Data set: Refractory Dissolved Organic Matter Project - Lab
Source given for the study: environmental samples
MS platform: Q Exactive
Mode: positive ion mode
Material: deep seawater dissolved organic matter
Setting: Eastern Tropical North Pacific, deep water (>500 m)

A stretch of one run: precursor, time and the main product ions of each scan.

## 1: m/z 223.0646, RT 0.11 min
>25% at m/z 223.0616.
5-25% at m/z 50.8980 / 51.9451 / 60.9560 / 76.0702 / 78.8851 / 91.9861 / 96.9088 / 101.9364 / 102.1349 / 108.0068 / 135.0796 / 139.8652 / 146.0458 / 149.0580 / 162.2002 / 163.0377 / 163.1100 / 177.0540 / 177.0903 / 181.0854 / 207.0300.

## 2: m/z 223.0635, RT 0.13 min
>25% at m/z 223.0623.
5-25% at m/z 60.0541 / 61.8900 / 65.9282 / 69.1005 / 90.0845 / 163.0738 / 181.0847 / 203.0156.

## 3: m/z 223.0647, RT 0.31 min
>25% at m/z 223.0619.
5-25% at m/z 59.0531 / 128.8762 / 142.0581 / 148.1606 / 177.0903 / 195.1150 / 205.1212.

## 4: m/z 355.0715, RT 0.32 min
>25% at m/z 91.0568 / 268.9775 / 285.0084 / 286.9880 / 303.0190 / 355.0690.
5-25% at m/z 73.0463 / 114.0727 / 304.9995.
<5% at m/z 109.0667 / 254.9298 / 309.3092.

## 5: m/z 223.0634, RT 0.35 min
>25% at m/z 223.0619.
5-25% at m/z 72.0168 / 78.0663 / 82.9731 / 89.9268 / 115.9046 / 141.0170 / 163.0758 / 177.0538 / 183.8040 / 216.2069.

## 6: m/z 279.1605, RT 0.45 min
>25% at m/z 149.0233 / 167.0329 / 233.1168.
5-25% at m/z 56.0704 / 59.9486 / 64.0271 / 66.8833 / 69.9497 / 151.0733 / 152.8526 / 176.8185 / 205.0846 / 228.9991 / 237.1099.

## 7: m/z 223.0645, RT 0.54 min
>25% at m/z 223.0622.
5-25% at m/z 83.0534 / 100.0486 / 104.8884 / 108.0761 / 123.0422 / 131.8484 / 135.0788 / 139.8688 / 184.1975 / 205.0843 / 207.0303.

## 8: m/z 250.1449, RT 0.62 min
>25% at m/z 250.1423.
<5% at m/z 98.0953 / 116.1065 / 164.9196 / 174.1479 / 176.1060 / 204.0996 / 208.0954 / 232.0963 / 232.1330 / 232.1446.

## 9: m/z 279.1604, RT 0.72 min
>25% at m/z 149.0229.
5-25% at m/z 73.9716 / 97.1025 / 180.0470 / 181.1535 / 204.0442 / 218.0763 / 219.1013.

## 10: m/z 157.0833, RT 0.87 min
>25% at m/z 157.0832.
<5% at m/z 97.0280 / 103.8830 / 115.1548 / 115.9630 / 126.9549 / 133.9494 / 133.9737 / 142.0764 / 144.9653 / 151.9601 / 152.0287 / 154.0305.

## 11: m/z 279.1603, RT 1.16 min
>25% at m/z 149.0227.
5-25% at m/z 61.9533 / 82.9578 / 111.8530 / 122.8407 / 125.8762 / 136.0042 / 204.0420 / 233.1172 / 234.1112.

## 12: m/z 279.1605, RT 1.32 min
>25% at m/z 149.0228.
5-25% at m/z 70.0764 / 74.8861 / 88.0291 / 96.9515 / 191.1433 / 191.8151 / 219.0563 / 233.1525 / 248.1757 / 261.1491 / 279.1566.

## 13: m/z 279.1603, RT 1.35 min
>25% at m/z 149.0226.
5-25% at m/z 76.0463 / 84.9114 / 109.0666 / 147.0500 / 157.9801 / 177.1871 / 201.0494 / 261.1497.

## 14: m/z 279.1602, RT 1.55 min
>25% at m/z 149.0228.
5-25% at m/z 77.0200 / 104.9158 / 145.1010 / 199.1223 / 226.0235 / 233.1164 / 261.1226 / 276.0438.

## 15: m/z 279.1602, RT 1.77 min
>25% at m/z 149.0228.
5-25% at m/z 102.8476 / 177.1675 / 202.0203 / 204.8421 / 211.9800 / 233.0949 / 261.1257 / 271.8474.

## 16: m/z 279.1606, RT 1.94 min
>25% at m/z 149.0228.
5-25% at m/z 56.0853 / 78.9463 / 88.0780 / 111.1295 / 116.9507 / 133.1365 / 136.0757 / 159.9618 / 173.0980 / 182.8443 / 191.1059 / 209.8754 / 261.1258.

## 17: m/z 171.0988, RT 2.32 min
>25% at m/z 171.0989.
5-25% at m/z 89.0705.
<5% at m/z 51.9894 / 70.1006 / 103.9636 / 120.8348 / 125.8805 / 139.8358 / 147.9449 / 147.9683.

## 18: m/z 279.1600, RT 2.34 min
>25% at m/z 149.0224 / 261.1219.
5-25% at m/z 50.9129 / 98.0016.

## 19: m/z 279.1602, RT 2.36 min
>25% at m/z 149.0224 / 261.1216.
5-25% at m/z 72.0735 / 79.0952 / 97.9417 / 121.8338 / 132.8351 / 149.8269 / 167.2136 / 226.0753 / 226.0928 / 241.8105 / 243.7490 / 262.1038.

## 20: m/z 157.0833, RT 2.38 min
>25% at m/z 157.0830.
<5% at m/z 62.0011 / 64.8887 / 67.0068 / 81.1142 / 105.1246 / 115.9634 / 126.9551 / 129.0689 / 133.9741 / 142.0773 / 144.9659 / 151.9602.

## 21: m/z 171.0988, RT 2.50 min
>25% at m/z 171.0993.
5-25% at m/z 89.0709.
<5% at m/z 55.0644 / 108.9495 / 111.0431 / 141.8991 / 143.0857 / 153.0544.

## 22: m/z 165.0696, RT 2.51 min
>25% at m/z 165.0692.
<5% at m/z 59.0196 / 76.0090 / 77.1061 / 119.0846 / 123.0794 / 131.9271 / 137.0589 / 137.0695 / 137.0953 / 141.9775 / 147.0796.

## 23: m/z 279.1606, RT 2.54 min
>25% at m/z 149.0230 / 261.1217 / 262.1061.
5-25% at m/z 53.0667 / 62.0751 / 81.0635 / 93.0222 / 99.9210 / 100.1199 / 182.8418 / 205.0842 / 209.0673 / 267.3244.

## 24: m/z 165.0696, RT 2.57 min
>25% at m/z 165.0692.
<5% at m/z 83.1044 / 114.9969 / 117.8432 / 119.0855 / 120.1311 / 123.0800 / 137.0959 / 141.0647 / 141.9790 / 142.8408 / 144.9999 / 147.0810.

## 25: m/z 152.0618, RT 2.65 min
>25% at m/z 152.0613.
<5% at m/z 107.9590 / 110.0595 / 124.0747 / 134.0596.

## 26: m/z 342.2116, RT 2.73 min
>25% at m/z 80.0100 / 89.9628 / 103.0384 / 111.1057 / 271.2089 / 278.1019 / 296.1139 / 297.1523 / 306.0986 / 307.1283 / 310.8217 / 324.1074 / 324.1642.

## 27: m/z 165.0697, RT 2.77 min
>25% at m/z 165.0692.
<5% at m/z 93.0688 / 94.0602 / 117.8698 / 119.0846 / 123.0795 / 137.0590 / 137.0954 / 141.0645 / 141.9777 / 143.9773 / 147.0804.

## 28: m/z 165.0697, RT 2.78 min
>25% at m/z 165.0693.
<5% at m/z 55.9828 / 68.8910 / 75.9282 / 85.0642 / 121.0647 / 123.0804 / 135.9850 / 137.0595 / 137.0959 / 137.1720 / 141.9789 / 147.0800.

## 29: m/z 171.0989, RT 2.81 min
>25% at m/z 171.0981.
5-25% at m/z 89.0702.
<5% at m/z 61.9575 / 63.0758 / 66.9835 / 85.0639 / 121.9458 / 121.9773 / 134.9630 / 143.0845.

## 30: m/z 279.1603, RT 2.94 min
>25% at m/z 149.0232 / 234.1121 / 251.1410 / 261.1257 / 262.1070.
5-25% at m/z 62.9370 / 72.0808 / 136.0676 / 194.8242 / 218.2677 / 251.1063 / 261.0899 / 276.0452.
